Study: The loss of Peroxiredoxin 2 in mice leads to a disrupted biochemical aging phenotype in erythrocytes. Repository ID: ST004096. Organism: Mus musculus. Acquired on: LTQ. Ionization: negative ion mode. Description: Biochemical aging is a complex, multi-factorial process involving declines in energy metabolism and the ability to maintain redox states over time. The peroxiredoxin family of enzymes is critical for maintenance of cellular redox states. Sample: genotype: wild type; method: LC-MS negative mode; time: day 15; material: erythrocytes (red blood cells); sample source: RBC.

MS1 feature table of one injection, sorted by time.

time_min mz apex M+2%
4.15 559.5 1.6e3 -
4.15 263.2 1.5e3 -
4.15 424.7 1.4e3 -
4.15 412.0 1.4e3 -
4.15 448.6 1.4e3 -
4.16 250.2 2.6e3 -
4.16 268.2 2.3e3 -
4.16 518.6 1.7e3 -
4.16 483.8 1.6e3 -
4.16 619.9 1.6e3 -
4.16 749.9 1.4e3 -
4.16 313.2 5.4e3 -
4.16 367.5 2.2e3 -
4.16 286.3 2.1e3 -
4.16 374.2 2.0e3 -
4.16 478.4 1.8e3 -
4.16 628.6 1.7e3 -
4.16 485.7 1.7e3 -
4.16 421.1 1.5e3 -
4.16 568.3 1.4e3 -
4.16 338.4 1.4e3 -
4.16 466.3 1.4e3 -
4.16 613.5 1.3e3 -
4.17 162.1 8.2e3 -
4.17 315.1 2.9e3 -
4.17 673.3 2.3e3 -
4.17 378.6 2.1e3 -
4.17 304.4 1.8e3 -
4.17 240.1 1.6e3 -
4.17 482.6 1.6e3 -
4.17 433.5 1.5e3 -
4.17 110.2 1.4e3 -
4.17 561.7 1.3e3 -
4.18 272.7 3.0e3 -
4.18 399.2 2.1e3 -
4.18 493.8 2.0e3 -
4.18 420.5 2.0e3 -
4.18 340.8 1.9e3 -
4.18 794.4 1.8e3 -
4.18 363.0 1.7e3 -
4.18 523.0 1.6e3 -
4.18 509.7 1.3e3 -
4.19 629.4 2.1e3 -
4.19 501.0 1.6e3 -
4.19 503.4 1.6e3 -
4.19 543.3 1.5e3 -
4.19 502.1 3.7e3 -
4.19 357.3 2.5e3 -
4.19 476.2 1.6e3 -
4.19 510.6 1.6e3 -
4.19 446.0 1.4e3 -
4.19 385.8 1.3e3 -
4.20 370.3 2.3e3 -
4.20 471.4 1.6e3 -
4.20 499.0 1.5e3 -
4.20 395.9 1.3e3 -
4.21 122.4 1.6e4 -
4.21 418.3 4.3e3 -
4.21 411.5 1.4e3 -
4.21 449.6 1.4e3 -
4.21 473.2 1.3e3 -
4.22 274.4 2.6e3 -
4.22 286.9 2.4e3 -
4.22 474.5 1.9e3 -
4.22 564.4 1.7e3 -
4.22 376.8 1.6e3 -
4.22 464.3 1.5e3 -
4.22 336.3 1.3e3 -
4.22 216.3 2.1e3 -
4.22 381.3 2.0e3 -
4.22 362.5 1.6e3 -
4.22 413.2 1.5e3 -
4.22 414.7 1.3e3 -
4.22 541.6 1.3e3 -
4.22 657.3 1.3e3 -
4.23 345.5 2.4e3 -
4.23 412.7 2.2e3 -
4.23 441.6 1.6e3 -
4.23 472.7 1.5e3 -
4.23 655.2 1.4e3 -
4.23 399.8 1.3e3 -
4.24 382.4 2.1e3 -
4.24 314.2 1.8e3 -
4.24 439.5 1.6e3 -
4.24 627.8 1.5e3 -
4.24 376.4 1.4e3 -
4.25 417.1 3.4e3 -
4.25 332.7 2.1e3 -
4.25 392.4 2.0e3 -
4.25 361.2 1.4e3 -
4.25 556.7 1.3e3 -
4.26 524.4 3.1e3 -
4.26 264.4 2.8e3 -
4.26 502.4 2.7e3 -
4.26 353.2 2.3e3 -
4.26 342.7 2.1e3 -
4.26 336.7 1.9e3 -
4.26 300.3 1.8e3 -
4.26 463.6 1.7e3 -
4.26 371.3 1.7e3 -
4.26 586.7 1.5e3 -
4.26 407.7 1.3e3 -
4.26 308.6 1.9e3 -
4.26 265.2 1.8e3 -
4.26 498.4 1.6e3 -
4.26 579.2 1.6e3 -
4.26 490.6 1.5e3 -
4.26 524.7 1.5e3 -
4.26 432.2 1.4e3 -
4.26 446.3 1.3e3 -
4.27 484.7 1.9e3 -
4.27 528.5 1.7e3 -
4.27 355.0 1.6e3 -
4.27 585.5 1.6e3 -
4.27 335.6 1.5e3 -
4.27 216.5 1.3e3 -
4.27 531.7 1.3e3 -
4.27 479.6 1.3e3 -
4.28 272.7 3.2e3 -
4.28 370.9 2.5e3 -
4.28 414.4 2.4e3 -
4.28 476.6 1.8e3 -
4.28 236.3 1.7e3 -
4.28 482.3 1.7e3 -
4.28 500.5 1.6e3 -
4.28 352.1 1.6e3 -
4.28 399.8 1.6e3 -
4.28 674.5 1.5e3 -
4.28 437.6 1.4e3 -
4.28 590.9 1.4e3 -
4.28 426.9 1.3e3 -
4.28 381.6 1.3e3 -
4.28 390.4 1.3e3 -
4.29 418.6 3.8e3 -
4.29 365.2 1.9e3 -
4.29 456.7 1.8e3 -
4.29 656.2 1.4e3 -
4.29 502.2 2.5e3 -
4.29 345.0 2.3e3 -
4.29 516.5 1.7e3 -
4.29 378.9 1.6e3 -
4.29 486.4 1.6e3 -
4.29 460.6 1.6e3 -
4.29 354.2 1.5e3 -
4.29 523.2 1.4e3 -
4.29 419.1 1.4e3 -
4.29 402.1 1.4e3 -
4.30 237.2 2.6e3 -
4.30 428.8 2.4e3 -
4.31 373.6 3.0e3 -
4.31 439.9 2.9e3 -
4.31 434.6 2.2e3 -
4.31 432.6 2.1e3 -
4.31 338.3 1.8e3 -
4.31 344.1 1.7e3 -
4.31 459.2 1.7e3 -
4.31 435.6 1.5e3 -
4.31 457.6 1.5e3 -
4.31 492.8 1.5e3 -
4.31 559.3 1.4e3 -
4.31 377.8 1.3e3 -
4.31 475.0 1.3e3 -
4.31 481.4 1.3e3 -
4.32 127.2 6.9e3 -
4.32 300.6 3.1e3 -
4.32 361.9 1.4e3 -
4.32 416.2 4.1e3 -
4.32 396.6 2.6e3 -
4.32 438.3 1.7e3 -
4.32 461.4 1.7e3 -
4.32 359.1 1.5e3 -
4.32 353.5 1.5e3 -
4.32 383.5 1.4e3 -
4.32 512.5 1.3e3 -
4.33 396.0 2.3e3 -
4.33 370.5 1.9e3 -
4.33 599.5 1.8e3 -
4.33 495.8 1.6e3 -
4.33 494.5 1.4e3 -
4.33 522.8 1.3e3 -
4.33 391.0 1.3e3 -
4.34 309.2 2.5e3 -
4.34 345.5 1.6e3 -
4.34 480.3 1.5e3 -
4.34 564.4 1.3e3 -
4.35 344.6 2.3e3 -
4.35 303.3 2.3e3 -
4.35 265.4 1.9e3 -
4.35 527.4 1.6e3 -
4.35 441.8 1.3e3 -
4.35 614.1 1.3e3 -
4.35 286.6 3.3e3 -
4.35 399.2 3.1e3 -
4.35 250.2 2.4e3 -
4.35 262.3 2.3e3 -
4.35 533.4 1.9e3 -
4.35 274.2 1.6e3 -
4.35 498.7 1.5e3 -
4.35 536.5 1.3e3 -
4.36 261.2 6.2e3 -
4.36 248.2 4.2e3 -
4.36 327.2 3.4e3 -
4.36 363.3 2.5e3 -
4.36 498.2 2.1e3 -
4.36 604.3 1.7e3 -
4.36 617.3 1.6e3 -
4.36 310.4 1.6e3 -
4.36 332.2 1.5e3 -
4.36 404.5 1.4e3 -
4.36 653.6 1.4e3 -
4.36 398.0 1.3e3 -
4.37 225.2 4.4e3 -
4.37 534.3 3.2e3 -
4.37 447.6 2.1e3 -
4.37 641.2 1.9e3 -
4.37 572.6 1.3e3 -
4.38 434.2 2.4e3 -
4.38 376.2 1.8e3 -
4.38 441.4 1.8e3 -
4.38 443.7 1.5e3 -
4.38 506.8 1.4e3 -
4.38 702.8 1.3e3 -
4.38 518.4 2.6e3 -
4.38 640.6 2.0e3 -
4.38 235.0 1.9e3 -
4.38 463.2 1.7e3 -
4.38 419.9 1.6e3 -
4.38 426.8 1.6e3 -
4.38 437.3 1.5e3 -
4.38 680.4 1.4e3 -
4.39 242.3 5.2e3 -
4.39 374.7 2.8e3 -
4.39 462.6 2.4e3 -
4.39 259.0 2.3e3 -
4.39 415.4 2.2e3 -
4.39 383.3 1.9e3 -
4.39 406.6 1.6e3 -
4.39 466.7 1.6e3 -
4.39 627.2 1.6e3 -
4.39 354.5 1.4e3 -
4.39 342.1 1.4e3 -
4.39 304.3 1.3e3 -
4.40 328.2 2.8e3 -
4.40 366.4 1.9e3 -
4.40 476.1 1.8e3 -
4.40 624.0 1.8e3 -
4.40 670.3 1.7e3 -
4.40 379.7 1.4e3 -
4.40 438.8 1.3e3 -
4.41 350.4 2.5e3 -
4.41 432.6 2.2e3 -
4.41 341.2 1.9e3 -
4.41 302.4 1.8e3 -
4.41 623.3 1.5e3 -
4.41 533.0 1.4e3 -
4.41 496.9 1.4e3 -
4.41 435.4 1.4e3 -
4.41 433.6 1.3e3 -
4.41 272.3 3.3e3 -
4.41 436.8 3.1e3 -
4.41 416.4 2.7e3 -
4.41 325.2 1.9e3 -
4.41 444.0 1.8e3 -
4.41 414.7 1.8e3 -
4.41 523.8 1.6e3 -
4.41 458.8 1.4e3 -
4.41 355.0 1.4e3 -
4.41 505.1 1.4e3 -
4.41 411.5 1.3e3 -
4.41 370.0 1.3e3 -
4.42 418.2 4.3e3 -
4.42 340.8 2.5e3 -
4.42 524.1 2.3e3 -
4.42 338.6 2.1e3 -
4.42 529.4 1.7e3 -
4.42 492.6 1.6e3 -
4.42 404.2 1.5e3 -
4.42 673.2 1.3e3 -
4.43 206.2 5.2e3 -
4.43 546.5 2.7e3 -
4.43 314.7 2.1e3 -
4.43 344.6 1.9e3 -
4.43 363.5 1.7e3 -
4.43 454.5 1.6e3 -
4.43 512.7 1.5e3 -
4.43 345.6 1.4e3 -
4.43 413.2 1.3e3 -
4.44 365.5 2.3e3 -
4.44 363.0 2.2e3 -
4.44 288.9 1.6e3 -
4.44 427.8 1.6e3 -
4.44 468.8 1.5e3 -
4.44 628.4 1.4e3 -
4.44 260.1 1.3e3 -
4.44 522.8 1.3e3 -
4.44 257.2 8.4e3 -
4.44 384.8 2.5e3 -
4.44 223.1 2.3e3 -
4.44 654.2 1.6e3 -
4.44 336.7 1.6e3 -
4.44 534.8 1.5e3 -
4.44 324.4 1.3e3 -
4.44 611.4 1.3e3 -
4.44 497.2 1.3e3 -
4.44 470.6 1.3e3 -
4.45 262.3 5.3e3 -
4.45 472.1 2.3e3 -
4.45 263.2 2.1e3 -
4.45 433.1 2.0e3 -
4.45 378.2 1.6e3 -
4.45 478.6 1.6e3 -
4.45 291.0 1.5e3 -
4.45 468.0 1.5e3 -
4.45 438.2 1.3e3 -
4.45 675.4 1.3e3 -
4.46 239.1 1.2e4 -
4.46 328.8 4.6e3 -
4.46 461.8 2.2e3 -
4.46 432.0 2.0e3 -
4.46 579.9 1.6e3 -
4.46 489.7 1.3e3 -
4.47 502.8 2.2e3 -
4.47 542.3 2.0e3 -
4.47 348.9 2.0e3 -
4.47 325.6 1.8e3 -
4.47 408.9 1.5e3 -
4.47 445.9 1.3e3 -
4.47 592.3 1.3e3 -
4.47 226.2 2.5e3 -
4.47 456.5 1.7e3 -
4.47 368.5 1.6e3 -
4.47 577.1 1.6e3 -
4.47 538.6 1.6e3 -
4.47 685.4 1.6e3 -
4.47 495.2 1.5e3 -
4.47 447.1 1.5e3 -
4.47 550.3 1.4e3 -
4.47 448.1 1.4e3 -
4.47 561.8 1.3e3 -
4.48 502.3 2.6e3 -
4.48 382.8 2.2e3 -
4.48 455.0 1.7e3 -
4.48 450.6 1.6e3 -
4.48 584.6 1.5e3 -
4.48 403.8 1.5e3 -
4.48 513.9 1.4e3 -
4.48 564.7 1.3e3 -
4.49 272.7 3.2e3 -
4.49 371.4 2.1e3 -
4.49 381.3 2.0e3 -
4.49 439.9 2.0e3 -
4.49 358.9 1.6e3 -
4.49 492.0 1.5e3 -
4.49 484.1 1.5e3 -
4.49 474.4 1.5e3 -
4.49 390.9 1.4e3 -
4.49 419.6 1.3e3 -
4.50 242.5 6.3e3 -
4.50 339.1 2.7e3 -
4.50 528.3 2.2e3 -
4.50 394.7 1.8e3 -
4.50 527.4 1.7e3 -
4.50 356.7 5.4e3 -
4.50 312.1 3.4e3 -
4.50 612.8 2.2e3 -
4.50 492.7 2.0e3 -
4.50 414.4 2.0e3 -
4.50 387.4 2.0e3 -
4.50 507.6 1.4e3 -
4.50 625.5 1.4e3 -
4.50 533.1 1.3e3 -
4.51 378.8 2.2e3 -
4.51 350.5 2.0e3 -
4.51 586.3 1.7e3 -
4.51 598.6 1.4e3 -
4.52 293.2 8.9e3 -
4.52 353.4 2.6e3 -
4.52 442.9 2.1e3 -
4.52 400.1 1.8e3 -
4.52 493.8 1.6e3 -
4.52 620.7 1.5e3 -
4.52 397.3 1.4e3 -
4.53 418.5 4.3e3 -
4.53 343.0 3.3e3 -
4.53 500.8 2.7e3 -
4.53 424.6 1.7e3 -
4.53 688.4 1.5e3 -
4.53 472.6 1.3e3 -
4.53 457.2 1.1e4 -
4.53 546.1 2.5e3 -
4.53 325.2 2.3e3 -
4.53 524.8 2.2e3 -
4.53 272.2 2.1e3 -
4.53 478.0 1.4e3 -
4.53 652.7 1.3e3 -
4.53 602.0 1.3e3 -
4.54 311.2 1.0e4 -
4.54 578.0 4.2e3 -
4.54 332.8 2.6e3 -
4.54 249.2 2.5e3 -
